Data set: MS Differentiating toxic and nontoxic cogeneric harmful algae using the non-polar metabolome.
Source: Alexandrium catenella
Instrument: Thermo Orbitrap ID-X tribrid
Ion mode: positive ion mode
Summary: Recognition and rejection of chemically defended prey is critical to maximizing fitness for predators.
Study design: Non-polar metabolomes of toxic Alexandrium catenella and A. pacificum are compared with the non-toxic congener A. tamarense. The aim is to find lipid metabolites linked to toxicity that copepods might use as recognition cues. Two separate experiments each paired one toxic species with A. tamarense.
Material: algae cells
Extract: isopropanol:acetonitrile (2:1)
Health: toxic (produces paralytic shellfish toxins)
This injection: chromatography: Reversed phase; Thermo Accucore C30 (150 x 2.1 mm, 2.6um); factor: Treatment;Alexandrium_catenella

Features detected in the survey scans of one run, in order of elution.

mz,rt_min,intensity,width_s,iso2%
1147.909,4.44,1.2e6,5,28
608.525,4.44,9.0e5,6,11
1174.956,4.44,7.2e5,4,38
569.435,4.45,1.5e6,4,12
1106.823,4.45,5.4e5,4,29
545.457,4.45,5.4e5,5,-
1180.021,4.46,6.7e5,3,44
494.566,4.46,4.6e5,6,-
749.533,4.47,1.3e6,6,-
1365.055,4.47,4.3e5,3,36
786.573,4.47,4.3e5,4,-
612.496,4.48,4.2e6,6,9
825.549,4.48,3.2e6,3,12
603.535,4.48,3.0e6,5,10
775.549,4.48,2.6e6,5,10
1098.715,4.48,2.6e6,5,21
577.519,4.48,1.7e6,6,8
771.573,4.48,1.6e6,3,-
771.515,4.48,1.1e6,4,9
788.589,4.48,1.1e6,6,-
692.559,4.48,6.6e5,4,-
1176.886,4.48,4.4e5,4,34
338.342,4.48,4.2e5,9,-
797.530,4.49,2.5e6,3,11
851.564,4.49,2.5e6,3,17
593.525,4.49,1.2e6,5,-
656.525,4.49,6.0e5,4,-
819.513,4.49,4.1e5,4,-
772.573,4.51,3.5e6,2,9
814.620,4.51,1.5e6,2,-
872.604,4.51,1.2e6,2,-
590.476,4.51,9.8e5,4,-
786.588,4.51,9.2e5,2,-
609.449,4.52,2.0e6,4,12
369.352,4.52,1.0e6,6,-
657.520,4.52,9.0e5,4,-
1099.675,4.52,7.5e5,6,29
965.600,4.52,5.5e5,9,25
922.677,4.52,3.9e5,6,-
1247.940,4.53,2.5e6,6,42
285.242,4.53,1.7e6,6,-
651.439,4.53,1.5e6,5,12
1221.924,4.53,9.3e5,4,38
173.448,4.53,4.5e5,7,-
850.617,4.54,3.0e6,4,18
720.562,4.54,2.8e6,4,9
613.483,4.54,2.6e6,4,9
595.472,4.54,1.2e6,4,11
725.518,4.54,7.7e5,4,-
1463.092,4.54,5.6e5,3,45
854.650,4.54,5.3e5,4,-
864.586,4.54,4.8e5,4,-
682.541,4.54,4.6e5,4,-
703.452,4.54,3.9e5,6,-
750.586,4.55,6.9e5,4,-
1060.802,4.56,8.9e5,5,41
371.316,4.56,7.8e5,49,-
1072.307,4.57,7.2e5,3,53
660.577,4.57,5.8e5,4,-
691.523,4.57,5.6e5,6,-
756.598,4.58,1.4e6,5,13
625.552,4.58,4.1e5,5,-
649.515,4.59,1.2e6,6,-
511.556,4.59,6.6e5,6,-
610.184,4.60,2.5e6,4,26
694.573,4.60,1.5e6,6,-
671.497,4.60,9.2e5,6,-
736.620,4.60,9.0e5,6,15
1364.008,4.60,6.4e5,3,34
774.609,4.61,1.8e6,4,12
680.630,4.61,5.0e5,6,16
1129.685,4.62,4.4e6,6,26
754.619,4.62,2.5e6,4,10
656.525,4.62,1.5e6,5,-
593.525,4.62,1.2e6,5,7
638.583,4.62,1.1e6,6,8
615.507,4.62,7.8e5,6,11
905.698,4.62,5.1e5,5,27
750.636,4.62,4.0e5,7,-
780.635,4.63,4.5e5,8,-
1134.640,4.64,6.1e5,5,21
661.480,4.64,5.2e5,5,-
772.594,4.65,1.4e6,6,-
806.614,4.65,5.9e5,4,16
756.556,4.65,4.8e5,5,14
797.589,4.66,9.3e5,4,18
760.588,4.67,5.8e5,5,14
450.467,4.68,2.1e6,4,5
732.556,4.68,1.9e6,4,12
737.512,4.68,5.5e5,5,12
537.572,4.68,4.8e5,4,-
550.629,4.69,4.0e6,4,9
649.588,4.70,2.5e6,4,9
691.635,4.70,1.6e6,4,12
762.573,4.70,1.3e6,4,-
1230.035,4.70,9.2e5,3,34
705.651,4.70,8.9e5,4,13
1138.956,4.71,1.7e6,4,33
413.266,4.71,6.3e5,13,-
1208.053,4.71,6.2e5,4,35
535.433,4.72,3.1e6,4,8
1047.877,4.72,2.2e6,4,29
391.284,4.72,1.8e6,48,-
530.478,4.72,8.3e5,4,-
1028.755,4.72,7.5e5,6,27
958.677,4.72,7.1e5,5,22
705.518,4.72,4.4e5,4,-
986.708,4.73,5.5e5,6,-
1042.771,4.73,4.7e5,7,27
987.904,4.75,8.1e5,4,26
780.576,4.75,5.7e5,6,-
526.567,4.76,8.1e5,4,-
843.755,4.76,7.7e5,5,21
927.930,4.76,4.2e5,4,-
511.531,4.76,3.9e5,4,-
498.536,4.77,2.5e6,4,8
788.588,4.77,9.3e5,6,15
905.949,4.78,4.0e6,4,20
475.460,4.78,1.9e6,5,10
880.666,4.78,9.9e5,6,16
497.515,4.78,8.5e5,5,-
993.053,4.78,8.0e5,4,40
806.591,4.78,7.1e5,5,16
814.604,4.78,6.0e5,6,-
682.541,4.79,2.6e6,4,12
606.509,4.79,1.5e6,4,7
687.496,4.79,8.8e5,4,15
611.465,4.79,6.5e5,4,-
936.662,4.79,5.8e5,5,-
710.572,4.80,4.0e5,4,-
1203.029,4.81,8.8e5,2,26
566.598,4.81,5.3e5,4,-
1583.144,4.81,8.5e5,3,56
580.614,4.81,5.2e5,4,-
1273.911,4.82,6.1e5,3,-
1137.906,4.82,4.8e5,3,-
479.494,4.83,1.9e6,6,-
694.496,4.83,4.5e5,7,-
686.439,4.84,3.9e6,7,-
1141.940,4.85,1.2e6,4,35
721.507,4.85,9.3e5,7,19
722.527,4.85,9.3e5,7,21
1385.977,4.85,4.1e5,3,-
632.525,4.86,3.5e6,4,8
1369.938,4.86,1.1e6,5,-
706.496,4.86,8.7e5,4,-
480.497,4.86,8.6e5,6,-
173.449,4.86,7.0e5,4,-
1325.902,4.86,6.1e5,3,71
1294.972,4.86,5.2e5,4,-
906.682,4.86,5.1e5,4,-
607.391,4.86,4.2e5,6,-
736.543,4.87,3.9e6,8,18
707.491,4.87,3.0e6,7,-
1398.989,4.87,1.9e6,6,46
687.442,4.87,9.7e5,7,-
792.606,4.87,9.1e5,6,-
1299.927,4.87,7.7e5,6,58
607.541,4.87,5.2e5,7,-
1384.974,4.88,4.4e5,5,-
808.630,4.89,4.4e5,4,-
1075.713,4.90,4.8e5,3,-
1162.870,4.92,8.5e5,4,28
964.666,4.94,8.4e5,14,-
1054.771,4.95,8.0e5,5,29
984.692,4.95,7.5e5,4,19
1068.786,4.95,5.5e5,5,27
870.682,4.96,2.1e6,5,19
1012.724,4.96,5.2e5,4,26
478.389,4.97,1.5e6,19,-
582.509,4.97,7.6e5,7,10
587.465,4.97,4.8e5,5,-
786.609,4.98,2.0e6,4,11
791.565,4.98,3.9e5,5,-
479.493,4.99,1.6e6,6,6
566.598,5.00,1.4e6,5,6
580.614,5.00,8.9e5,5,10
413.266,5.00,7.8e5,19,-
770.651,5.02,4.6e5,5,14
682.541,5.03,5.3e5,6,15
969.622,5.03,4.0e5,11,-
948.671,5.04,5.4e5,14,-
437.345,5.04,4.4e5,18,-
953.626,5.05,4.2e5,16,28
802.604,5.06,1.4e6,5,12
976.702,5.06,4.7e5,15,24
632.525,5.08,2.6e6,5,9
637.480,5.08,1.1e6,4,9
436.342,5.11,1.5e6,18,-
696.650,5.11,7.1e5,5,13
416.373,5.12,5.2e5,20,-
828.620,5.13,7.6e5,6,15
977.600,5.14,6.1e5,5,-
658.541,5.15,2.4e6,4,13
663.496,5.15,7.6e5,5,10
620.682,5.15,5.6e5,6,-
572.525,5.16,4.7e5,4,-
688.197,5.16,4.1e5,4,-
946.656,5.17,6.5e5,11,-
606.546,5.17,4.7e5,7,8
1016.734,5.17,4.2e5,10,-
708.512,5.17,8.7e5,6,-
663.454,5.17,7.6e5,5,12
974.687,5.18,6.2e5,11,-
1139.810,5.19,1.0e6,3,32
954.739,5.20,4.6e5,4,-
1134.854,5.22,5.3e5,6,-
892.667,5.22,5.0e5,13,21
624.640,5.23,1.7e6,6,-
926.708,5.23,1.1e6,5,-
582.593,5.23,9.0e5,5,-
986.708,5.23,4.6e5,5,31
537.535,5.25,2.9e6,5,6
638.656,5.25,1.7e6,5,-
1068.669,5.25,4.1e5,4,-
1519.155,5.26,1.2e6,3,56
625.644,5.26,9.3e5,5,-
1080.786,5.26,8.9e5,5,20
629.454,5.26,8.1e5,4,-
1813.359,5.26,6.5e5,3,-
1203.971,5.27,4.0e6,5,30
794.591,5.27,1.7e6,6,12
573.488,5.27,1.7e6,4,8
1010.708,5.27,1.5e6,4,30
977.600,5.27,7.6e5,6,25
313.274,5.27,5.7e5,4,-
1038.739,5.27,5.2e5,5,-
173.448,5.27,5.2e5,3,-
1199.015,5.27,4.0e5,4,-
1094.802,5.27,4.0e5,4,43
591.498,5.28,2.3e6,5,12
636.556,5.28,1.9e6,5,10
864.635,5.28,9.7e5,8,23
1056.807,5.28,7.4e5,4,24
335.258,5.28,5.7e5,5,-
681.468,5.28,4.5e5,6,-
784.594,5.28,4.1e5,4,-
720.590,5.28,2.7e6,5,13
799.605,5.28,1.3e6,5,22
1815.211,5.29,1.5e6,4,109
1837.193,5.29,4.9e5,5,98
522.597,5.29,4.4e5,6,-
1522.010,5.30,1.2e6,4,86
1500.029,5.30,5.2e5,4,73
966.682,5.30,3.9e5,20,-
908.530,5.31,3.1e6,4,-
912.538,5.31,2.2e6,4,10
634.541,5.32,4.2e6,4,11
1010.658,5.32,3.3e6,4,21
931.519,5.32,3.2e6,4,19
1088.833,5.32,1.8e6,4,27
532.439,5.32,1.2e6,4,-
560.471,5.32,1.0e6,4,-
954.595,5.32,9.3e5,4,21
848.640,5.32,7.7e5,8,-
1818.067,5.32,6.8e5,3,-
515.413,5.32,5.1e5,4,-
982.627,5.32,5.0e5,4,-
537.395,5.32,4.5e5,4,-
639.496,5.33,7.5e5,4,-
999.643,5.33,4.2e5,5,-
1548.026,5.33,3.9e5,3,67
1088.706,5.34,4.1e5,3,27
1114.849,5.35,4.1e5,7,30
1573.030,5.36,4.3e5,4,24
952.724,5.39,6.6e5,6,23
748.594,5.39,4.7e5,7,20
929.648,5.39,4.1e5,5,31
685.552,5.39,4.1e5,3,-
856.666,5.40,4.4e6,5,18
756.635,5.40,1.1e6,4,10
526.519,5.40,8.9e5,4,-
924.693,5.40,7.9e5,6,-
679.470,5.40,6.4e5,7,-
994.771,5.40,6.0e5,4,-
731.484,5.40,4.8e5,4,-
714.521,5.40,3.9e5,4,-
1304.003,5.40,2.6e6,4,43
623.503,5.40,1.1e6,4,-
948.671,5.40,8.5e5,12,-
908.740,5.40,5.4e5,4,-
641.514,5.41,2.0e6,5,11
313.274,5.41,1.4e6,6,-
1566.040,5.41,8.7e5,3,70
1012.637,5.42,4.0e6,4,24
907.522,5.42,3.3e6,4,-
928.534,5.42,3.2e6,5,9
924.525,5.42,3.0e6,4,-
800.625,5.42,3.0e6,6,11
1026.653,5.42,2.0e6,4,26
947.514,5.42,1.4e6,4,21
1850.057,5.42,7.9e5,3,-
1588.021,5.42,6.0e5,4,62
992.697,5.42,4.4e5,8,-
970.590,5.42,4.2e5,4,-
848.640,5.43,6.5e5,7,27
794.593,5.43,4.4e5,6,-
632.525,5.43,4.3e5,4,-
868.535,5.44,7.5e5,4,-
173.448,5.44,4.6e5,6,-
779.565,5.45,3.1e6,5,13
1330.018,5.45,2.1e6,4,43
846.624,5.45,1.1e6,7,-
939.548,5.45,5.1e5,6,-
782.593,5.45,5.1e5,5,-
976.702,5.45,4.2e5,13,-
667.530,5.46,2.0e6,5,15
339.289,5.46,1.5e6,5,-
949.675,5.46,6.7e5,8,-
1592.055,5.46,4.7e5,4,64
936.692,5.46,4.3e5,6,-
452.483,5.47,3.0e6,6,5
1356.034,5.47,1.9e6,5,52
649.519,5.47,8.4e5,4,-
923.554,5.47,8.2e5,5,-
874.656,5.47,6.5e5,8,-
1070.823,5.47,5.8e5,6,19
916.703,5.47,5.6e5,8,-
1351.078,5.47,4.2e5,3,37
930.718,5.47,4.0e5,4,-
711.567,5.48,7.1e5,6,-
1042.792,5.48,5.4e5,4,-
539.588,5.48,4.6e5,7,-
918.682,5.49,1.2e6,7,20
705.486,5.49,7.0e5,6,11
886.677,5.49,5.3e5,4,-
757.499,5.50,5.6e5,5,-
1012.724,5.51,1.1e6,4,23
1082.802,5.51,9.8e5,5,25
946.713,5.51,6.5e5,6,-
838.635,5.51,5.6e5,4,23
1040.755,5.51,5.2e5,5,36
197.081,5.51,4.4e5,4,-
810.603,5.51,2.9e6,5,16
638.514,5.51,1.9e6,4,9
1281.961,5.51,6.1e5,3,31
1096.817,5.51,5.6e5,6,42
615.438,5.52,1.8e6,4,9
910.677,5.52,1.4e6,5,20
923.637,5.52,5.8e5,6,19
815.559,5.52,5.3e5,6,-
437.345,5.52,4.1e5,50,-
938.708,5.53,1.1e6,5,15
980.755,5.54,1.8e6,5,25
994.771,5.54,1.3e6,5,19
915.632,5.54,6.0e5,4,12
478.498,5.55,6.2e5,5,10
864.714,5.59,5.8e5,4,17
436.342,5.61,1.4e6,52,-
563.465,5.63,8.9e5,4,7
416.373,5.63,5.1e5,53,-
1129.956,5.63,1.0e6,4,33
808.609,5.65,4.5e5,11,19
554.598,5.65,4.1e5,7,-
824.661,5.66,4.8e5,3,-
834.625,5.66,3.9e5,7,-
1151.016,5.67,1.0e6,4,33
1048.000,5.67,7.2e5,4,25
930.679,5.67,7.2e5,4,27
657.468,5.67,7.1e5,5,-
1069.982,5.67,6.7e5,6,25
948.671,5.67,5.4e5,5,-
902.687,5.67,4.5e5,5,-
339.289,5.67,4.3e5,4,-
549.488,5.68,1.6e6,4,9
871.786,5.68,7.7e5,6,16
694.562,5.68,4.0e5,4,-
1018.713,5.69,6.2e5,6,36
612.556,5.69,5.3e5,5,-
879.600,5.69,4.5e5,4,20
1070.823,5.69,4.5e5,4,26
892.667,5.69,4.3e5,7,-
605.454,5.69,4.1e5,5,-
710.572,5.70,3.9e6,4,12
1064.707,5.70,2.4e6,4,25
1042.792,5.70,1.6e6,4,29
507.525,5.70,1.6e6,4,9
526.567,5.70,1.1e6,7,-
1134.854,5.70,1.0e6,4,32
962.011,5.70,7.9e5,6,27
715.527,5.70,6.9e5,5,-
503.491,5.70,5.5e5,7,-
1139.809,5.70,5.5e5,5,-
1114.849,5.70,5.1e5,4,45
994.713,5.70,4.3e5,7,-
926.572,5.70,4.1e5,4,-
594.630,5.71,8.6e5,4,-
608.645,5.71,5.7e5,4,-
720.577,5.71,4.6e5,9,-
1162.886,5.71,4.2e5,4,31
1417.123,5.72,4.2e5,3,59
660.556,5.73,1.4e6,5,14
988.724,5.73,9.2e5,5,20
665.512,5.73,4.1e5,4,-
1058.802,5.74,6.4e5,6,40
848.640,5.74,5.5e5,9,-
1072.817,5.74,5.3e5,4,42
1420.049,5.74,4.5e5,4,73
936.622,5.75,1.6e6,5,21
788.625,5.75,1.3e6,4,14
